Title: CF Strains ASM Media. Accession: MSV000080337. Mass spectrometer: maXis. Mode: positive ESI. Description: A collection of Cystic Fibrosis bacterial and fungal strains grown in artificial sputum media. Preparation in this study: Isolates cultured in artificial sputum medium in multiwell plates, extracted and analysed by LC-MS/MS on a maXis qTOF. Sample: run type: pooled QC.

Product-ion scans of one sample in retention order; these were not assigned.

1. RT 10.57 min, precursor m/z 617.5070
#m/z,relative abundance
540.0012,100
540.0152,56
558.0171,54
413.9727,45
407.2726,39
207.0990,39
343.7331,38
290.9211,38
333.9561,37
478.2213,37
486.1306,37
252.2682,36
378.3903,36
121.0676,36
487.4463,35
615.4861,35
267.9220,34
563.1921,33
477.9928,32
491.2896,32
285.9486,32
241.9336,31
515.3274,31
417.2295,30
615.5696,30
139.1132,30
177.1363,30
268.2966,30

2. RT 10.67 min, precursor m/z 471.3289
#m/z,relative abundance
471.3287,100
133.1047,15
405.1528,14
212.1991,14
411.7982,14
301.8205,13
319.3063,13
215.0930,13
240.2298,12
463.9878,12
170.9995,12
287.1808,11
469.3903,11
111.1190,10
244.1835,10
229.1488,10
433.0125,10
231.2419,9
309.0813,9
469.3333,9
54.9961,9
247.0902,8
457.7956,8
256.9928,8
273.2521,8
280.1828,8
249.2478,8
341.2057,7

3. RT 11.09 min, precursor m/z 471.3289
#m/z,relative abundance
471.3278,100
90.9742,11
123.0441,10
80.9487,9
179.1021,8
299.2634,8
329.1731,8
227.2090,8
426.7971,8
149.0934,8
469.1789,8
107.9668,8
423.9886,8
226.7807,8
280.8687,7
469.3770,7
103.0365,7
371.1785,7
158.9678,7
345.1866,7
373.1573,7
469.3439,7
469.4588,7
353.1067,7
371.2321,7
369.2279,7
309.0778,6
413.1344,6

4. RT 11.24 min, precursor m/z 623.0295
#m/z,relative abundance
475.9917,100
540.0026,91
623.0268,76
455.9839,61
619.3692,54
393.9762,47
621.3998,39
558.0112,38
413.9713,37
262.2494,36
477.9908,35
479.9798,34
620.3608,33
415.9701,31
268.9895,29
263.2535,27
331.9580,27
486.3154,27
250.2504,26
174.0573,26
456.0245,26
461.3162,26
607.5817,26
621.1033,26
429.2901,25
288.2090,25
329.8065,25
175.1315,24

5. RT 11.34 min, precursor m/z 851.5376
#m/z,relative abundance
355.0692,100
371.1027,53
429.0903,36
357.0706,32
780.5438,23
851.5468,22
356.0715,21
447.1237,20
297.0769,17
372.1028,17
281.0519,16
117.0941,16
424.8542,15
806.5457,15
576.0555,14
223.0666,14
446.1122,14
299.0578,13
341.0123,13
286.0076,13
670.6370,13
762.4921,13
431.0941,13
430.1042,12
505.1075,12
174.9977,12
373.1049,12
586.5274,12

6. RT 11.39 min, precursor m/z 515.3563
#m/z,relative abundance
515.3570,100
469.3201,28
256.2581,27
344.1245,22
141.0876,19
512.5043,19
280.8693,18
341.1624,18
283.2597,18
367.8778,18
162.0482,17
340.6669,17
223.1112,16
318.7851,16
513.5112,15
414.2800,15
510.5585,15
500.4890,14
259.7829,14
417.2466,14
513.3201,13
426.7899,12
308.8339,12
385.1726,11
156.9894,11
190.9606,11
472.9594,10
379.7844,9

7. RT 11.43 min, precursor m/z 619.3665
#m/z,relative abundance
619.3641,100
540.0013,45
540.9989,38
573.3415,38
262.2518,35
558.0145,33
477.9865,31
616.5859,28
301.2437,27
475.9945,27
255.1635,26
270.0380,26
351.9581,26
244.9853,25
264.2737,25
280.3024,24
172.0824,24
253.2175,24
291.9358,24
217.0417,23
455.9750,23
95.0826,23
132.9854,23
337.2367,22
278.9362,21
297.2788,21
430.2368,21
232.1827,20

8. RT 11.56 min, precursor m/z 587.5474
#m/z,relative abundance
587.5464,100
585.4779,18
584.6051,16
300.1031,16
299.3116,14
299.0021,13
179.1846,12
163.0083,12
319.1465,12
585.2263,12
81.0704,11
109.0998,11
182.0887,11
584.6734,11
148.9599,10
373.0690,10
566.3760,10
584.4523,10
121.1004,10
170.0494,10
549.5990,10
275.0524,9
484.9697,9
161.0170,9
502.3218,9
279.2386,9
441.3249,9
473.4470,9

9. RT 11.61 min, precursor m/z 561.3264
#m/z,relative abundance
561.3256,100
559.5168,71
559.3806,48
515.3141,30
282.2828,27
559.3085,26
411.2712,23
255.2375,22
509.3874,22
516.3200,20
169.0431,20
248.1764,20
327.3329,19
543.5591,18
218.9209,17
264.2751,16
310.3032,16
195.1146,16
337.1213,15
444.2041,15
556.5054,15
314.8615,15
309.3235,14
514.3390,14
267.1265,13
281.2961,13
557.7676,13
310.3312,12

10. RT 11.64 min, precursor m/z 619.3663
#m/z,relative abundance
539.9990,100
619.3674,91
290.0038,31
616.5893,26
311.0070,24
478.9848,23
455.9994,23
344.8069,21
392.0220,21
549.3390,21
393.9666,21
558.0082,20
573.3640,20
330.1098,20
475.9974,19
573.4097,19
616.5074,19
617.4014,19
252.0744,18
494.9984,18
370.9532,18
447.3091,18
265.2806,17
351.9591,17
374.9649,17
599.1539,17
191.9534,17
251.0182,17

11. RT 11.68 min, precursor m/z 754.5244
#m/z,relative abundance
184.0733,100
146.9842,22
198.9532,19
575.4985,16
591.5385,15
117.0915,14
166.0064,14
87.0454,13
216.9217,13
352.7877,13
287.1866,12
614.5035,12
712.5072,12
496.4886,12
164.0074,12
615.4796,12
175.1521,12
183.9494,12
716.9872,11
427.1130,11
573.4835,11
607.4575,11
570.5176,11
697.4715,10
694.5073,10
427.1910,10
429.1098,10
487.3185,10

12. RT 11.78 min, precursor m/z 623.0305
#m/z,relative abundance
540.0065,100
623.0316,86
477.9900,59
621.4250,51
340.3627,48
264.2691,37
619.3660,36
558.0205,33
619.4705,33
456.9849,33
117.1091,32
287.9545,32
393.9677,32
458.2989,29
620.3096,29
541.0131,28
291.2207,28
117.0911,27
253.2691,27
349.9609,27
417.2834,27
96.9862,26
183.0992,26
300.2968,26
157.0916,25
415.9776,25
309.2745,24
349.1507,24

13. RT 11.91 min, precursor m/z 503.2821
#m/z,relative abundance
503.2853,100
457.2805,19
501.3329,17
198.8726,14
399.2398,13
196.0986,12
57.0869,12
357.7046,12
343.0303,11
249.1543,11
458.2768,11
463.0346,11
206.8936,10
268.0986,10
372.1529,10
457.3142,9
501.5219,9
295.1891,9
430.2053,9
446.2549,9
501.2633,9
385.1727,8
411.2629,8
413.1274,7
500.5204,7
305.1734,6
400.7927,6
455.3077,6

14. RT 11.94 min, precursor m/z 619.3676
#m/z,relative abundance
619.3705,100
540.0085,61
573.3726,33
461.4494,29
87.0476,28
289.9550,26
336.1440,24
399.2385,24
327.1411,23
167.9388,23
475.9964,23
184.0743,22
542.9339,22
105.9875,22
531.5368,22
245.9301,21
353.1291,21
351.0031,21
502.7469,21
319.2257,20
190.8977,19
191.0323,19
477.9867,19
574.3637,19
413.9684,19
289.0302,18
189.0510,18
343.2184,18

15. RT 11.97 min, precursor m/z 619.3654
#m/z,relative abundance
619.3644,100
539.9995,24
559.0117,23
616.5708,18
573.3537,17
204.1321,16
616.5273,15
278.8540,14
373.9726,13
167.9970,12
289.9426,12
289.9971,12
264.2650,12
338.3520,12
426.9458,12
195.1171,12
217.1214,11
457.2905,11
552.0027,11
478.9875,11
604.6503,11
457.9879,10
415.9706,10
558.0188,10
338.3776,10
282.1833,10
380.2686,10
616.4138,10

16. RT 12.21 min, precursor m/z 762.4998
#m/z,relative abundance
184.0737,100
762.4886,50
125.0033,21
185.0726,18
760.5854,17
136.1307,14
176.9855,12
371.2399,11
167.9817,10
200.1187,10
591.3979,10
525.2596,9
332.8526,9
364.9699,9
199.7870,9
760.0051,9
330.2502,8
577.5479,8
553.5019,8
760.3120,8
185.9851,8
200.2030,8
206.1360,8
603.5353,8
647.5533,8
726.4832,8
631.4974,8
176.0638,8

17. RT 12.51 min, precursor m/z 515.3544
#m/z,relative abundance
515.3480,100
257.2688,20
469.3145,15
500.4738,12
513.5136,11
471.7912,11
162.9979,10
230.2149,10
272.9659,10
411.2566,10
256.2707,10
471.3047,10
408.7737,9
385.2257,9
512.5034,9
470.3156,8
353.1385,8
499.4071,7
229.2297,7
288.1069,6
283.2688,5

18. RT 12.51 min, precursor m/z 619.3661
#m/z,relative abundance
619.3666,100
540.0073,56
540.9875,24
327.0136,22
292.9112,21
445.3591,21
574.3601,20
356.3697,20
115.0760,19
274.9333,19
477.9901,19
578.4311,18
117.9642,18
255.2077,18
352.9555,18
415.9731,18
455.9913,18
536.3831,18
617.3978,18
340.2292,18
344.9830,18
466.5554,17
558.0232,17
612.1549,17
252.2977,17
334.9734,17
405.3966,17
476.0103,16

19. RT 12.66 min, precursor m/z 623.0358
#m/z,relative abundance
623.0320,100
115.0763,53
620.3631,53
619.3667,52
365.9429,47
604.6080,44
289.2017,44
388.1074,43
461.4780,41
541.0071,41
402.6684,40
370.8992,39
621.3525,38
352.3105,38
621.4622,38
447.4936,37
159.1936,35
486.9726,35
143.1347,34
398.9316,34
257.1778,31
619.0067,31
311.2976,31
477.2004,31
243.9755,30
582.9830,28
569.3226,28
612.6481,27

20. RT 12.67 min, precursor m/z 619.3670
#m/z,relative abundance
619.3649,100
477.9853,55
558.0081,34
573.3696,29
322.9647,26
616.5647,26
357.1436,24
248.9152,24
479.0126,23
539.9998,22
251.1280,22
353.9539,21
152.9727,21
121.0656,20
358.6930,20
290.9442,20
80.9487,19
604.6686,19
242.2799,19
594.3890,19
415.9756,18
416.0081,18
338.3476,18
352.9485,18
561.3253,18
539.8053,17
559.0199,17
396.2479,17

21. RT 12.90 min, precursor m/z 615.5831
#m/z,relative abundance
615.5869,100
87.0459,32
284.3153,15
87.0607,14
361.3313,14
377.0786,14
263.1715,13
405.2392,13
612.5524,13
485.1210,12
519.0211,11
283.2705,11
311.3201,11
313.2768,11
611.8835,10
386.2512,10
338.3421,10
477.0115,10
555.0115,10
455.4361,10
111.0944,9
282.2911,9
200.9191,9
474.1244,9
328.3292,8
483.8303,8
557.5057,8
368.1153,8

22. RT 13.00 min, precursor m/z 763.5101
#m/z,relative abundance
184.0742,100
101.0711,39
763.5027,30
185.0739,18
625.5153,17
723.0195,16
723.4962,16
124.9986,15
98.0733,14
618.5042,14
126.9508,14
414.2456,14
257.1326,14
193.1251,13
267.2649,13
203.1215,13
759.5873,12
242.2764,12
761.5280,12
507.2874,11
760.4751,11
120.9668,11
164.0115,11
429.2887,11
577.5115,11
636.1755,11
692.9467,11
265.2571,11

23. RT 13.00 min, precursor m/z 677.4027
#m/z,relative abundance
677.4014,100
551.3199,58
495.2681,29
496.2707,25
437.0542,15
464.3425,15
584.5475,13
552.3276,13
585.5341,13
627.5611,13
675.5536,12
231.9766,12
264.2673,12
409.0429,12
664.4383,12
292.3399,12
617.5034,12
612.3959,11
663.4555,11
607.5012,11
608.4009,11
616.5695,11
674.5568,11
498.8741,10
576.0145,10
607.3866,10
311.2935,10
153.0905,9

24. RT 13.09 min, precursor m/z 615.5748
#m/z,relative abundance
615.5739,100
613.3346,23
139.0474,20
88.0497,15
458.9697,14
577.5160,14
559.5366,13
176.1348,13
487.2921,13
261.0042,13
352.8026,13
152.0128,12
206.8928,12
448.7890,12
572.9131,12
267.1254,11
543.8536,11
87.0398,11
254.9222,11
255.0587,10
497.2685,10
377.2693,10
613.6196,10
216.9216,10
253.2080,10
313.2713,10
413.1179,10
479.3690,10

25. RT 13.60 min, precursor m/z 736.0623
#m/z,relative abundance
644.0101,100
645.0105,20
519.9026,12
572.4484,11
487.8156,10
115.0381,10
534.1082,10
602.2767,10
279.0066,10
81.0687,9
423.1056,9
458.7962,9
506.9353,9
266.9084,9
526.8469,8
656.1770,8
497.8772,8
519.2864,8
480.8380,8
539.7276,8
622.0359,8
194.0882,7
268.9941,7
500.8222,7
641.7651,6
439.2567,6
223.0576,6
418.3189,6

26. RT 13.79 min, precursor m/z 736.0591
#m/z,relative abundance
644.0093,100
116.0443,16
444.8608,14
645.0142,14
428.8736,13
644.1384,13
115.0365,12
201.1239,12
588.9207,12
521.5668,11
501.3645,11
594.4426,11
480.3102,11
531.7305,10
149.0131,10
200.9970,10
120.0788,10
463.3116,10
494.8297,10
535.8225,9
580.2072,9
602.6566,9
619.2390,9
650.9216,8
131.0032,8
486.7093,8
586.7808,8
248.1194,8
